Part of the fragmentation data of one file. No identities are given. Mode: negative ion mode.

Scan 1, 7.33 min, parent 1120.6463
LARGE (over 25%) | 96.9695,78.9586
SMALL (up to 25%) | 355.9358,116.0553,757.3215,596.8107,702.7784,240.1075,532.6277,315.8575,293.1316,151.0703,134.1167

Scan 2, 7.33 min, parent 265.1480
LARGE (over 25%) | 265.1481,96.9601
SMALL (up to 25%) | 126.9158,163.9542,163.0388

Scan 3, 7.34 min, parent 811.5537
LARGE (over 25%) | 281.2491,319.2646
SMALL (up to 25%) | 811.5521,307.2653,295.2638,293.2493,279.2346,162.9712

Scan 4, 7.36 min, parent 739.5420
LARGE (over 25%) | 288.2929,241.2176,287.2867
SMALL (up to 25%) | 152.9962,739.5461,469.2538,171.0066,377.2110,96.9694,537.7162,78.9589,227.0336,85.9719,287.2602

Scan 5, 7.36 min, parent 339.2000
LARGE (over 25%) | 339.2000
SMALL (up to 25%) | 91.3171,73.7295,156.2592,179.2582,67.5370,127.6835,84.8928,119.5389,55.1333

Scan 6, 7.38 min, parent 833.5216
LARGE (over 25%) | 833.5261,251.2014,283.2622
SMALL (up to 25%) | 241.0130,152.9957,73.9667,96.9698

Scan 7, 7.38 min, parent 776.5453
LARGE (over 25%) | 282.2527,281.2483,283.2554
SMALL (up to 25%) | 776.5494,284.2591,253.2175,491.1838,152.9962,101.9391,541.3018,251.2546,156.0125,73.0386,100.0380

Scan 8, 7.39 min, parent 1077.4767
LARGE (over 25%) | 859.5362
SMALL (up to 25%) | 305.2485,255.2330,241.0120,963.3753,939.1209,924.9749,972.0858,437.3226,297.0350,784.0204,742.0875,117.8537,262.8305,120.1598,166.9359

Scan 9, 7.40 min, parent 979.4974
LARGE (over 25%) | 859.5406,305.2490,255.2331
SMALL (up to 25%) | 241.0114,391.2229,102.8524

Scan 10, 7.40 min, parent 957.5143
LARGE (over 25%) | 859.5399,255.2336,305.2485
SMALL (up to 25%) | 241.0119,96.9601,119.9336,546.2592,614.5500,362.9569,489.8232,164.1061,277.8460

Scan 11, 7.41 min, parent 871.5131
LARGE (over 25%) | 281.2488,773.5360
SMALL (up to 25%) | 96.9602,282.2518,152.9958,774.5390

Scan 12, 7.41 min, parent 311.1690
LARGE (over 25%) | 311.1692
SMALL (up to 25%) | 183.0128,168.9901,127.9555,221.0884

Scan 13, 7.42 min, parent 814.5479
LARGE (over 25%) | 96.9697,78.9588
SMALL (up to 25%) | 618.5922,254.1119,60.9552

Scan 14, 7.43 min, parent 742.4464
LARGE (over 25%) | 281.2489
SMALL (up to 25%) | 644.4681,380.2199,282.2523,289.2976,288.2918,362.2101,96.9695,78.9590,645.4813,332.6780,253.2182,72.9852,187.0080

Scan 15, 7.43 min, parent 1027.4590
LARGE (over 25%) | 809.5181,255.2328
SMALL (up to 25%) | 241.0120,537.6887,615.6323,191.9173,685.2835,91.1050

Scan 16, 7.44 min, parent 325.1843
LARGE (over 25%) | 325.1846
SMALL (up to 25%) | 183.0118,259.8854,81.9260,227.0246

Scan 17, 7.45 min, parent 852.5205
LARGE (over 25%) | 96.9695,78.9587
SMALL (up to 25%) | 537.2589,812.3079,176.1868,431.7391,107.1398

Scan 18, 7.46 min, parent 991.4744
LARGE (over 25%) | 281.2488,773.5383
SMALL (up to 25%) | 372.8054,147.1309,660.6924,170.9816,294.2677,121.0683,85.9261,69.0205

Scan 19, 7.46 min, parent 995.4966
LARGE (over 25%) | 96.9697,799.5412,78.9588
SMALL (up to 25%) | 687.5466,194.9461,176.9359,804.8649,266.0961,420.8453,761.4018,501.9443,191.8026

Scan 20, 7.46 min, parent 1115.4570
LARGE (over 25%) | 216.9286,198.9181,96.9697
SMALL (up to 25%) | 314.9060,78.9589,296.8946,1016.4215,440.0633,129.0319

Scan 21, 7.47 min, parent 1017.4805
LARGE (over 25%) | 216.9287,198.9181,96.9696
SMALL (up to 25%) | 78.9586,799.5435,307.2664,281.2457,314.9058,176.9360,261.8392,118.9765

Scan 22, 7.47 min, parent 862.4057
LARGE (over 25%) | 281.2481
SMALL (up to 25%) | 522.9020,127.1701,634.7955,395.9701,78.9588,81.9200,124.0799,188.0191,74.9025

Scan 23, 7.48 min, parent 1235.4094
LARGE (over 25%) | 318.8770,336.8882,300.8656,216.9279
SMALL (up to 25%) | 96.9696,198.9177,921.7274,745.0677,602.6554,562.5270,291.7802,306.9042

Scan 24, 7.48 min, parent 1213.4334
LARGE (over 25%) | 216.9286,198.9181,96.9696
SMALL (up to 25%) | 314.9052,919.5043,194.9473,318.8770,964.3977,950.6629,341.2336,452.5409,344.9267,177.9102,116.9943

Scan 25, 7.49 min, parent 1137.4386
LARGE (over 25%) | 318.8770,300.8658,336.8888,216.9283
SMALL (up to 25%) | 96.9695,198.9180,78.9586,546.8037,818.2751,515.3138,111.9079,540.5067,237.1676

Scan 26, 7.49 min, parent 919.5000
LARGE (over 25%) | 198.9181,96.9696,216.9287,78.9586
SMALL (up to 25%) | 827.5858,575.0228,336.0918,116.0978,85.9006

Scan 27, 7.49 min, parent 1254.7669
LARGE (over 25%) | 742.8813,813.2959,247.9254,101.0259,111.0916,122.1355

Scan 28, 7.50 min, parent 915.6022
LARGE (over 25%) | 277.1810,389.2344,607.4054,915.6069,697.4337
SMALL (up to 25%) | 205.1598,479.2663,437.2568,280.9382,182.1492,165.8505,167.9077

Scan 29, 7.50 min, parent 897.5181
LARGE (over 25%) | 96.9697
SMALL (up to 25%) | 78.9588,799.5421,687.5469,176.9362,194.9464,281.2487,307.2650,168.0437,800.5452,616.4743

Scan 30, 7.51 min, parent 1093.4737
LARGE (over 25%) | 96.9698,799.5413,78.9588
SMALL (up to 25%) | 687.5473,732.0569,194.9470,954.6794,176.9344,541.3984,299.2974,173.1672,516.4469,147.0695

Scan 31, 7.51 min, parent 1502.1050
LARGE (over 25%) | 799.5403,687.5469
SMALL (up to 25%) | 1041.2043,127.7799,998.4438,129.3679,117.6833

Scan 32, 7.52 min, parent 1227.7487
LARGE (over 25%) | 91.3244
SMALL (up to 25%) | 680.8983,146.0237,118.4321

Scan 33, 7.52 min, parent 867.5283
LARGE (over 25%) | 96.9697,164.9572
SMALL (up to 25%) | 78.9588,677.6227,234.1258,434.4226,94.0432,106.0573

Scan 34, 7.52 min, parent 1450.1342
LARGE (over 25%) | 687.5470
SMALL (up to 25%) | 168.0435,982.6515,715.1070,808.9219,102.0748,402.7061,536.4979,172.0125,166.2102

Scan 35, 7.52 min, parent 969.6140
LARGE (over 25%) | 969.6039,533.2768,926.7888,751.4371,300.8845,95.0138,259.0585,108.0948,70.0880,73.0361

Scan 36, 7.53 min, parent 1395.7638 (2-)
LARGE (over 25%) | 799.5432,194.9464,800.5440,687.5465
SMALL (up to 25%) | 1476.1486,1402.9355,386.3975,256.9099

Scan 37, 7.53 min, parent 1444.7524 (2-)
LARGE (over 25%) | 799.5394,800.5425,687.5474
SMALL (up to 25%) | 498.0749,293.6939

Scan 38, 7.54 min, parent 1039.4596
LARGE (over 25%) | 300.8668,318.8773,216.9278,198.9176
SMALL (up to 25%) | 336.8904,540.9856,96.9695,668.7668,351.4062,705.3368

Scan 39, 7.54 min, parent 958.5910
LARGE (over 25%) | 96.9696,78.9587
SMALL (up to 25%) | 386.3824,541.8804,310.1776,90.0277,635.4237,464.0660,232.7849,135.9373,134.9609,189.8868

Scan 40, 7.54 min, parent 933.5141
LARGE (over 25%) | 835.5382,281.2491,241.0125
SMALL (up to 25%) | 255.2335,391.2244,541.5530,311.6943,133.9633,223.9118,282.2866,188.8531,136.8313,159.1138

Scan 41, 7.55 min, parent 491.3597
LARGE (over 25%) | 473.1909
SMALL (up to 25%) | 242.7211,157.8303,141.5042,113.1777,110.3644,53.7439,92.9548,55.6313

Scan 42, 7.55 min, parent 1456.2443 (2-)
LARGE (over 25%) | 1622.0964,799.5502,216.9290,1117.9801,394.9389,438.7425,407.5952,440.6413,268.6754,276.2668,243.2083

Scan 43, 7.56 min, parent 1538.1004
LARGE (over 25%) | 835.5380
SMALL (up to 25%) | 241.0120,283.2631,152.9962,255.2338,745.2788,540.2175,1295.2095,193.1114,110.3311,1104.0325,351.9238,214.7105,121.3812

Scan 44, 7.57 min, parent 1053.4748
LARGE (over 25%) | 835.5381
SMALL (up to 25%) | 241.0124,255.2348,283.2649,800.9733,281.2482,382.4385,173.2039,109.8972,202.1933,103.0168,273.8089

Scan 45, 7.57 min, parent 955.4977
LARGE (over 25%) | 835.5383,283.2665
SMALL (up to 25%) | 241.0123,281.2476,477.0590,140.9642,255.2326,470.9335,146.9520

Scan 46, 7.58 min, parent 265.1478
LARGE (over 25%) | 265.1482,96.9602
SMALL (up to 25%) | 166.4583,205.2250

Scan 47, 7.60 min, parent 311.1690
LARGE (over 25%) | 311.1690
SMALL (up to 25%) | 183.0124,293.9472

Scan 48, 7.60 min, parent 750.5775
LARGE (over 25%) | 255.2332,227.2020
SMALL (up to 25%) | 690.5074,168.0432,256.2362,228.2052,78.9587,452.2796,480.3109,224.0693,691.5189,456.8467

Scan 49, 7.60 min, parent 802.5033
LARGE (over 25%) | 96.9697,78.9588
SMALL (up to 25%) | 281.2492,282.2524,283.2560,308.2676,307.2648,309.2721,413.9418,466.0390,711.3621,311.1993,79.9859,135.0900,106.0809,90.0273

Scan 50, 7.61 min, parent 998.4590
LARGE (over 25%) | 96.9697,78.9588,176.9356,194.9462
SMALL (up to 25%) | 802.5021,520.3918,310.1815,202.7911,222.7731,131.0116

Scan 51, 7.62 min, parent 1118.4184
LARGE (over 25%) | 216.9285,198.9182,96.9696
SMALL (up to 25%) | 78.9586,314.9051,194.9463,176.9351,552.1929,325.1368

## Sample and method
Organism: Homo sapiens
Mass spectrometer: Thermo Q Exactive Orbitrap
Study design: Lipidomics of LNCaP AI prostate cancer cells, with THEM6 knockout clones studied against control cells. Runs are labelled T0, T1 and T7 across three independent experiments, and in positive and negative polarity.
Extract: butanol-methanol (1:1)
Material: LNCaP AI cells
Method: negative polarity, reversed-phase C18
Strain: LNCaP AI
Sample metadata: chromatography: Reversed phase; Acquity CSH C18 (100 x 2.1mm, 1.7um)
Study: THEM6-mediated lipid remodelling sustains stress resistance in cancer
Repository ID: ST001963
